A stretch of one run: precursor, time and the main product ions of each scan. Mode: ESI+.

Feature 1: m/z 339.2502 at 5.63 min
strong (>30%): 339.2504
medium (5-30%): 125.0938 171.1020 275.2003 337.1953
weak (<5%): 206.2113 211.0493 220.2168 291.2016 302.0983

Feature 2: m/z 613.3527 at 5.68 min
strong (>30%): 613.3493
medium (5-30%): 441.2395 451.3099 462.1301 537.1116 610.1904 610.2399 611.2092 611.3396 611.3779

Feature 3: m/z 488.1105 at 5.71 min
strong (>30%): 486.1108 488.1086
medium (5-30%): 365.1455 406.1757 424.1786 456.2235 468.3719 470.1999 486.1931 486.3777

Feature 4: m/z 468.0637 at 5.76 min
strong (>30%): 432.0887 468.0634
medium (5-30%): 122.0979 221.0859 315.1619 396.1151 423.1299 434.0739 466.0828 466.1796

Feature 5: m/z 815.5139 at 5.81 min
strong (>30%): 815.5156
medium (5-30%): 131.0826 228.1429 369.2189 373.1778 469.2725 470.2845 664.1864 729.4398 813.4257

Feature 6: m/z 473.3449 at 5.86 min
strong (>30%): 473.3424
medium (5-30%): 120.0669 172.0232 188.9161 330.1472 345.1642 352.1562 354.1609 433.7558 451.1342

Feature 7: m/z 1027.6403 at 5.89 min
strong (>30%): 1027.6394
medium (5-30%): 285.9192 368.2463 383.1165 402.9936 420.2464 540.3361 558.2424 676.2848 979.4337

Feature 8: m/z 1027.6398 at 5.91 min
strong (>30%): 1027.6404
weak (<5%): 159.0757 166.1257 310.1927 706.5045 742.4334 787.3070 928.6002 971.6074 1025.4939

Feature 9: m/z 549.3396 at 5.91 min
strong (>30%): 549.3345
medium (5-30%): 319.1829 403.2436 421.2586 487.3392 505.3566 527.4894 546.3652 547.1375 547.3776

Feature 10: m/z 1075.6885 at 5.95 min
strong (>30%): 549.3393
medium (5-30%): 550.3407 551.3423 1075.6851
weak (<5%): 552.3379

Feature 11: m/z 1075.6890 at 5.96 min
strong (>30%): 549.3384 550.3429
medium (5-30%): 551.3437 1075.6906
weak (<5%): 487.3413

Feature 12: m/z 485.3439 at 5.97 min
strong (>30%): 485.3440
medium (5-30%): 178.1591 224.0880 365.1497 383.1543 424.1816 446.1087 482.0757 483.0767 483.1875

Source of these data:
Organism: Cyanobacteria
Acquired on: maXis
Study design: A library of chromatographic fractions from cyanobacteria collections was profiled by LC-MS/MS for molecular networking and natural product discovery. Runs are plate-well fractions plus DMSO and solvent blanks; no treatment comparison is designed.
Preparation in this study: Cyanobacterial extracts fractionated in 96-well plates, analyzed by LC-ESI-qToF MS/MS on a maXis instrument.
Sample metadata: method: LC-ESI-qToF MS/MS, maXis
Title: Cyanobacteria
Repository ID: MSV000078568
